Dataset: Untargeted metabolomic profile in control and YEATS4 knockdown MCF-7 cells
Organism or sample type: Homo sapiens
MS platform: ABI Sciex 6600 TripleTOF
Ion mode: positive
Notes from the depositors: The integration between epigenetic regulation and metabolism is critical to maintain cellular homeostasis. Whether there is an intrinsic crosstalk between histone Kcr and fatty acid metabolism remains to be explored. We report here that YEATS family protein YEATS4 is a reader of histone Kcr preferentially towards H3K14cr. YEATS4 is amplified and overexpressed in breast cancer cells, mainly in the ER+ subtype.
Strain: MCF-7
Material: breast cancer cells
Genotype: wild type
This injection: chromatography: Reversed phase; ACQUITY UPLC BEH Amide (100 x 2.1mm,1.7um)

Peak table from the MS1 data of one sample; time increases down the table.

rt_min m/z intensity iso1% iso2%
2.70 293.115 2.2e3 - -
2.70 406.324 2.1e3 - -
2.70 611.215 1.6e3 - -
2.70 552.077 1.3e3 - -
2.70 146.064 1.3e3 - -
2.70 612.208 1.2e3 45 -
2.70 415.103 1.2e3 - -
2.71 552.422 4.3e3 47 -
2.71 632.490 3.3e3 - -
2.71 634.511 3.1e3 - -
2.71 330.278 2.0e3 - -
2.71 564.424 2.0e3 28 -
2.71 661.556 1.8e3 57 -
2.71 718.583 1.6e3 - -
2.71 734.594 1.6e3 - -
2.71 479.356 1.5e3 - -
2.71 388.237 1.5e3 - -
2.71 389.108 1.4e3 - -
2.72 568.364 6.5e3 36 -
2.72 112.054 2.9e3 - -
2.72 478.348 2.5e3 - -
2.72 184.079 2.0e3 - -
2.72 329.017 1.7e3 - -
2.72 394.320 1.4e3 - -
2.72 151.066 1.3e3 - -
2.73 570.380 2.6e3 33 -
2.73 654.475 2.5e3 65 -
2.73 652.456 2.1e3 - -
2.73 721.616 1.5e3 - -
2.73 490.371 1.4e3 - -
2.73 280.172 1.2e3 - -
2.74 544.362 1.1e4 36 -
2.74 538.408 8.6e3 32 7
2.74 606.474 8.4e3 40 14
2.74 628.457 6.2e3 49 -
2.74 546.376 5.5e3 31 -
2.74 704.550 4.6e3 - -
2.74 548.392 4.3e3 32 -
2.74 102.130 3.0e3 - -
2.74 454.346 1.8e3 - -
2.74 259.102 1.6e3 - -
2.74 663.480 1.6e3 - -
2.74 464.331 1.4e3 29 -
2.74 198.157 1.4e3 - -
2.74 265.012 1.3e3 - -
2.75 342.276 1.2e4 - -
2.75 626.443 1.2e4 35 -
2.75 536.391 5.5e3 30 -
2.75 542.345 2.3e3 32 -
2.77 452.331 8.0e3 25 -
2.77 602.369 1.8e3 41 -
2.78 186.118 3.2e3 - -
2.78 555.411 2.8e3 - -
2.78 86.098 2.0e3 - -
2.78 120.084 1.4e3 - -
2.79 598.410 8.4e3 - -
2.79 481.330 6.2e3 - -
2.79 521.360 4.4e3 - -
2.79 339.302 4.0e3 27 -
2.79 600.356 2.5e3 - -
2.79 444.385 2.3e3 32 -
2.79 438.313 1.9e3 34 -
2.79 719.596 1.4e3 - -
2.81 354.158 5.9e3 - -
2.81 231.120 3.8e3 - -
2.81 442.369 2.8e3 36 -
2.81 259.116 2.3e3 - -
2.81 226.089 1.5e3 - -
2.81 317.263 1.4e3 - -
2.82 508.360 1.2e4 - -
2.82 625.543 1.0e4 43 -
2.82 651.560 6.0e3 43 -
2.82 87.046 5.8e3 - -
2.82 649.545 5.1e3 51 -
2.82 303.186 2.9e3 23 -
2.82 414.311 2.9e3 - -
2.82 569.365 1.4e3 - -
2.83 623.527 1.1e4 46 -
2.83 627.559 7.0e3 41 21
2.83 574.340 6.5e3 33 14
2.83 245.195 5.1e3 16 -
2.83 478.347 2.7e3 - -
2.83 518.344 2.4e3 37 -
2.83 902.611 2.2e3 47 -
2.83 704.390 1.5e3 - -
2.83 885.583 1.3e3 52 -
2.83 253.117 1.2e3 - -
2.84 900.598 2.6e3 - -
2.84 91.057 1.9e3 - -
2.84 494.838 1.7e3 - -
2.84 265.166 1.5e3 - -
2.84 446.072 1.5e3 - -
2.85 526.398 1.1e4 - -
2.85 316.260 9.9e3 - -
2.85 599.525 5.9e3 50 -
2.85 194.088 4.7e3 - -
2.85 509.363 3.8e3 - -
2.85 602.373 2.1e3 41 -
2.85 203.146 1.6e3 - -
2.85 834.563 1.4e3 49 -
